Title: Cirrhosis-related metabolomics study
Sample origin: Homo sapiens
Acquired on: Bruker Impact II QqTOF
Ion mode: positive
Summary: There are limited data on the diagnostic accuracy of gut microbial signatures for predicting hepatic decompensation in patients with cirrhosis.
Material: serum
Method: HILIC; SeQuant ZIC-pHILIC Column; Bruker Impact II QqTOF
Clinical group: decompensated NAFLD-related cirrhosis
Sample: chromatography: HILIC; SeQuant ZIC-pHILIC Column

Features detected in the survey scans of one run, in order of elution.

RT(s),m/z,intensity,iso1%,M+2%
429,991.686,4.4e2,-,-
430,133.054,8.5e2,-,-
432,447.194,8.2e2,-,-
432,668.382,7.4e2,-,-
432,78.069,6.8e2,-,-
432,485.272,6.0e2,-,-
432,519.288,7.5e2,-,-
432,305.204,4.8e2,-,-
435,938.349,7.7e2,-,-
435,742.486,5.6e2,-,-
435,472.295,5.4e2,-,-
435,497.305,1.1e3,-,-
435,590.246,8.1e2,-,-
435,777.299,4.6e2,-,-
437,154.021,9.1e2,-,-
437,380.264,6.4e2,-,-
439,160.138,1.2e3,-,-
439,459.258,8.8e2,-,-
440,146.122,1.3e3,-,-
440,298.119,1.1e3,-,-
440,889.415,7.0e2,-,-
440,552.346,7.0e2,-,-
443,166.077,1.2e3,-,-
443,144.106,8.1e2,-,-
443,131.122,6.1e2,-,-
443,533.325,4.3e2,-,-
446,101.063,2.3e3,-,-
446,118.054,1.2e3,-,-
446,633.365,1.1e3,38,-
446,557.334,7.8e2,-,-
446,182.072,7.7e2,-,-
446,83.053,7.6e2,-,-
446,599.254,5.4e2,-,-
449,559.349,8.7e2,-,-
449,585.365,6.0e2,-,-
449,632.373,5.0e2,-,-
452,454.298,7.7e2,-,-
452,311.206,5.5e2,-,-
452,76.042,5.3e2,-,-
454,147.070,2.0e3,-,-
454,606.355,9.0e2,-,-
454,228.201,8.8e2,-,-
457,114.070,2.4e3,-,-
457,531.317,1.3e3,45,-
457,102.040,1.2e3,-,-
457,139.054,1.1e3,-,-
457,617.244,1.0e3,-,-
457,518.331,7.7e2,-,-
457,689.570,6.5e2,-,-
457,123.015,6.2e2,-,-
457,257.119,5.8e2,-,-
457,633.261,5.4e2,-,-
460,152.036,2.1e3,-,-
460,259.098,2.0e3,-,-
460,762.314,1.6e3,54,-
460,668.407,1.5e3,-,-
460,666.395,1.4e3,42,-
460,153.026,1.0e3,-,-
460,103.115,6.0e2,-,-
460,696.431,5.9e2,-,-
460,729.597,5.4e2,-,-
460,734.574,4.7e2,-,-
460,788.455,4.7e2,-,-
463,167.096,1.1e3,-,-
463,131.020,1.1e3,-,-
463,555.315,1.1e3,39,-
463,776.331,9.2e2,-,-
463,785.596,8.6e2,-,-
463,164.096,8.0e2,-,-
463,190.087,7.1e2,-,-
463,168.073,6.8e2,-,-
463,121.043,6.4e2,-,-
463,125.075,6.2e2,-,-
463,121.126,5.7e2,-,-
463,664.380,5.4e2,-,-
463,113.063,4.7e2,-,-
463,756.562,3.6e2,-,-
467,701.568,2.0e3,52,-
467,104.074,1.1e3,-,-
467,787.616,9.0e2,-,-
467,480.353,8.8e2,-,-
467,478.162,6.9e2,-,-
467,777.701,5.9e2,-,-
467,810.606,4.8e2,-,-
469,644.404,1.0e3,-,-
469,640.380,4.5e2,-,-
472,328.145,2.3e3,-,-
473,413.149,2.2e3,-,-
473,120.084,6.1e2,-,-
473,315.237,5.3e2,-,-
473,806.572,5.0e2,-,-
473,432.317,4.4e2,-,-
474,775.327,1.9e3,-,-
476,329.148,5.4e2,-,-
476,331.136,4.3e2,-,-
477,202.160,1.7e3,-,-
477,105.058,1.4e3,-,-
477,428.284,1.2e3,-,-
477,87.047,8.9e2,-,-
477,476.284,5.3e2,-,-
477,299.144,4.1e2,-,-
479,282.106,1.4e3,-,-
479,166.090,1.4e3,-,-
479,618.393,8.5e2,-,-
480,432.716,1.1e3,-,-
480,785.589,5.1e2,-,-
482,187.077,1.8e3,-,-
482,380.263,6.8e2,-,-
483,148.065,8.1e2,-,-
489,613.427,1.5e3,50,-
492,204.092,2.0e3,-,-
492,165.080,1.6e3,-,-
492,129.058,1.4e3,-,-
492,118.043,1.1e3,-,-
492,118.026,1.1e3,-,-
492,118.001,9.8e2,-,-
492,257.153,7.8e2,-,-
492,106.053,6.7e2,-,-
492,222.102,4.8e2,-,-
495,176.144,2.2e3,-,-
495,140.072,1.8e3,-,-
495,162.117,8.0e2,-,-
495,186.081,5.9e2,-,-
498,155.049,1.7e3,-,-
498,454.300,6.2e2,-,-
501,163.064,1.6e3,-,-
504,201.091,6.3e2,-,-
506,591.277,1.7e3,40,-
506,132.070,1.0e3,-,-
508,411.254,5.3e2,-,-
511,145.036,6.3e2,-,-
512,186.118,1.6e3,-,-
512,105.032,1.2e3,-,-
512,128.075,8.0e2,-,-
512,411.259,7.2e2,-,-
512,133.100,7.0e2,-,-
515,290.091,1.0e3,-,-
515,303.196,1.0e3,-,-
517,102.094,1.0e3,-,-
517,347.130,7.7e2,-,-
517,810.605,4.9e2,-,-
518,158.122,1.2e3,-,-
518,114.131,1.2e3,-,-
519,311.205,6.8e2,-,-
519,228.200,5.6e2,-,-
521,99.047,1.2e3,-,-
521,102.058,8.1e2,-,-
521,170.107,8.1e2,-,-
524,160.138,1.9e3,-,-
524,135.069,1.5e3,-,-
524,152.061,1.5e3,-,-
524,284.104,1.2e3,-,-
524,117.059,1.1e3,-,-
524,134.031,7.7e2,-,-
526,247.134,1.2e3,-,-
526,112.116,6.6e2,-,-
532,312.115,6.2e2,-,-
532,280.145,6.2e2,-,-
535,222.102,8.0e2,-,-
535,204.092,7.4e2,-,-
535,542.297,6.0e2,-,-
538,148.080,1.4e3,-,-
538,147.118,7.9e2,-,-
544,790.315,1.1e3,-,-
544,921.439,1.1e3,-,-
544,174.117,7.8e2,-,-
544,811.673,5.2e2,-,-
547,516.280,6.2e2,-,-
547,425.355,6.2e2,-,-
547,494.332,4.3e2,-,-
550,525.750,8.0e2,-,-
552,203.087,1.7e3,-,-
552,181.076,1.3e3,-,-
552,175.091,1.1e3,-,-
552,121.053,7.3e2,-,-
555,591.279,1.3e3,-,-
555,730.600,5.8e2,-,-
559,115.054,2.2e3,-,-
559,500.221,2.1e3,-,-
559,675.553,1.8e3,39,-
559,810.611,1.5e3,42,-
559,166.058,1.2e3,-,-
559,734.576,1.1e3,-,-
559,806.575,9.2e2,-,-
562,498.355,8.1e2,-,-
562,729.598,7.4e2,-,-
562,768.602,6.8e2,-,-
562,482.366,5.5e2,-,-
562,794.616,4.7e2,-,-
565,732.562,1.5e3,-,-
565,215.144,1.4e3,-,-
565,628.277,1.1e3,-,-
565,689.568,9.9e2,-,-
565,523.369,9.4e2,-,-
565,811.686,7.0e2,-,-
565,228.201,5.8e2,-,-
568,225.096,2.1e3,-,-
568,430.324,2.1e3,-,-
568,458.354,1.9e3,-,-
568,262.135,1.3e3,-,-
568,130.053,1.2e3,-,-
568,154.056,9.6e2,-,-
568,735.581,7.2e2,-,-
568,756.562,5.9e2,-,-
570,160.100,1.5e3,-,-
570,100.079,1.3e3,-,-
570,247.134,1.2e3,-,-
574,109.032,1.4e3,-,-
574,616.184,8.9e2,-,-
576,663.278,2.3e3,63,-
576,144.070,1.3e3,-,-
576,1000.575,1.1e3,-,-
576,672.294,7.5e2,-,-
576,115.042,4.7e2,-,-
582,168.118,1.2e3,-,-
585,300.286,1.2e3,-,-
588,88.042,2.3e3,-,-
588,191.108,2.1e3,-,-
588,91.042,1.0e3,-,-
588,81.036,6.1e2,-,-
588,263.065,4.6e2,-,-
591,97.031,2.2e3,-,-
591,187.101,2.1e3,-,-
591,169.090,1.6e3,-,-
591,175.075,1.3e3,-,-
591,99.047,1.2e3,-,-
591,733.839,5.6e2,-,-
594,117.058,8.8e2,-,-
594,184.052,6.2e2,-,-
597,264.125,8.8e2,-,-
597,230.127,7.1e2,-,-
600,168.081,2.2e3,-,-
600,141.044,9.8e2,-,-
600,733.342,8.6e2,-,-
603,113.111,2.0e3,-,-
603,462.192,1.5e3,-,-
603,173.096,1.4e3,-,-
603,157.174,6.4e2,-,-
606,151.052,1.1e3,-,-
606,159.054,9.5e2,-,-
611,123.059,5.5e2,-,-
611,126.070,6.5e2,-,-
617,790.585,2.2e3,-,-
617,551.070,1.9e3,-,-
617,550.071,1.5e3,-,-
617,767.078,1.5e3,-,-
617,282.124,1.3e3,-,-
617,666.061,1.3e3,-,-
617,789.584,1.2e3,-,-
617,607.566,1.1e3,-,-
617,872.088,1.1e3,-,-
617,818.083,9.9e2,-,-
617,764.078,8.4e2,-,-
617,602.077,5.9e2,-,-
620,739.580,2.4e3,-,-
620,444.064,2.3e3,-,-
620,740.575,2.2e3,-,-
620,821.080,2.2e3,61,57
620,554.066,2.2e3,-,-
620,611.063,2.0e3,-,-
620,819.081,2.0e3,-,-
620,820.080,1.9e3,-,-
620,707.085,1.9e3,-,-
620,741.571,1.9e3,-,-
620,338.057,1.8e3,-,-
620,445.063,1.7e3,-,-
620,737.581,1.6e3,-,-
620,766.077,1.6e3,-,-
620,503.058,1.5e3,-,-
620,874.083,1.5e3,82,-
620,447.060,1.5e3,-,-
620,90.058,1.5e3,-,-
620,156.081,1.5e3,-,-
620,742.571,1.5e3,-,-
620,556.063,1.5e3,-,-
620,768.076,1.4e3,77,-
620,311.207,1.3e3,-,-
620,340.055,1.3e3,-,-
620,765.083,1.3e3,-,-
620,495.071,1.2e3,-,-
620,654.082,1.2e3,-,-
620,908.754,1.2e3,-,-
620,555.060,1.2e3,-,-
620,721.063,1.2e3,-,-
620,817.088,1.1e3,-,-
620,181.042,1.1e3,-,-
620,908.088,1.1e3,-,-
620,605.576,9.8e2,-,-
620,213.103,9.6e2,-,-
620,736.581,9.6e2,-,-
620,911.414,9.1e2,-,-
620,578.571,8.5e2,-,-
620,189.081,8.0e2,-,-
620,795.070,7.5e2,-,-
620,907.414,7.5e2,-,-
620,732.738,7.4e2,-,-
620,730.743,7.2e2,-,-
620,729.416,7.0e2,-,-
620,997.757,6.8e2,-,-
620,442.067,6.7e2,-,-
620,577.572,6.2e2,-,-
620,909.746,6.1e2,236,-
620,714.576,5.5e2,-,-
620,391.059,4.9e2,-,-
620,870.087,4.7e2,-,-
623,448.057,1.5e3,-,-
623,579.567,9.1e2,-,-
623,336.059,8.5e2,-,-
623,871.087,7.4e2,-,-
623,730.081,6.7e2,-,-
626,106.090,1.4e3,-,-
626,164.097,1.4e3,-,-
626,360.156,1.0e3,-,-
626,128.074,5.4e2,-,-
629,74.026,1.6e3,-,-
632,158.097,1.9e3,-,-
632,249.114,1.9e3,-,-
632,141.069,7.8e2,-,-
635,162.080,1.7e3,-,-
635,168.072,5.6e2,-,-
638,124.091,2.2e3,-,-
638,310.120,2.1e3,-,-
638,128.036,1.4e3,-,-
638,141.044,1.2e3,-,-
638,328.144,1.2e3,-,-
638,182.086,8.0e2,-,-
638,157.174,7.3e2,-,-
638,126.106,4.9e2,-,-
641,262.135,1.8e3,-,-
641,176.061,1.7e3,-,-
641,252.113,1.6e3,-,-
641,294.161,1.6e3,-,-
641,234.103,1.4e3,-,-
641,112.091,6.7e2,-,-
644,298.107,1.9e3,-,-
647,263.091,1.8e3,-,-
647,156.031,1.2e3,-,-
647,574.302,7.8e2,-,-
649,263.089,1.3e3,-,-
651,291.125,8.3e2,-,-
651,191.071,1.7e3,-,-
651,213.053,9.6e2,-,-
652,227.069,1.0e3,-,-
652,235.097,1.0e3,-,-
655,187.076,2.0e3,-,-
655,176.071,8.2e2,-,-
657,132.107,5.4e2,-,-
658,169.063,1.2e3,-,-
659,262.108,8.9e2,-,-
659,219.076,4.6e2,-,-
660,331.118,7.6e2,-,-
660,201.066,6.7e2,-,-
661,203.081,8.3e2,-,-
662,159.055,1.2e3,-,-
662,221.086,8.1e2,-,-
662,161.071,6.2e2,-,-
662,282.123,5.6e2,-,-
662,175.124,5.6e2,-,-
662,338.161,7.1e2,-,-
664,177.011,1.0e3,-,-
664,116.990,9.6e2,-,-
666,217.043,1.0e3,-,-
666,200.028,6.6e2,-,-
666,175.032,1.2e3,-,-
666,140.006,1.0e3,-,-
666,119.093,6.8e2,-,-
666,235.054,6.6e2,-,-
667,262.044,1.4e3,-,-
667,159.001,1.0e3,-,-
667,198.102,5.1e2,-,-
669,157.022,2.0e3,-,-
669,161.033,4.4e2,-,-
671,76.042,1.2e3,-,-
671,132.106,5.7e2,-,-
671,944.371,4.5e2,-,-
671,315.239,5.4e2,-,-
671,158.018,5.0e2,-,-
673,276.160,1.1e3,-,-
673,282.125,5.5e2,-,-
673,472.691,4.7e2,-,-
674,220.084,3.7e2,-,-
674,177.045,5.3e2,-,-
675,344.140,1.1e3,-,-
676,234.103,4.4e2,-,-
678,217.040,1.8e3,-,-
678,291.124,4.7e2,-,-
679,212.082,1.6e3,-,-
680,194.071,5.3e2,-,-
680,171.082,3.7e2,-,-
683,198.101,5.6e2,-,-
686,203.081,4.8e2,-,-
687,161.035,4.3e2,-,-
688,221.092,4.3e2,-,-
690,277.109,9.3e2,-,-
691,201.989,6.5e2,-,-
692,149.060,1.2e3,-,-
692,247.215,4.7e2,-,-
694,103.053,3.7e2,-,-
696,205.125,5.4e2,-,-
698,370.079,8.7e2,-,-
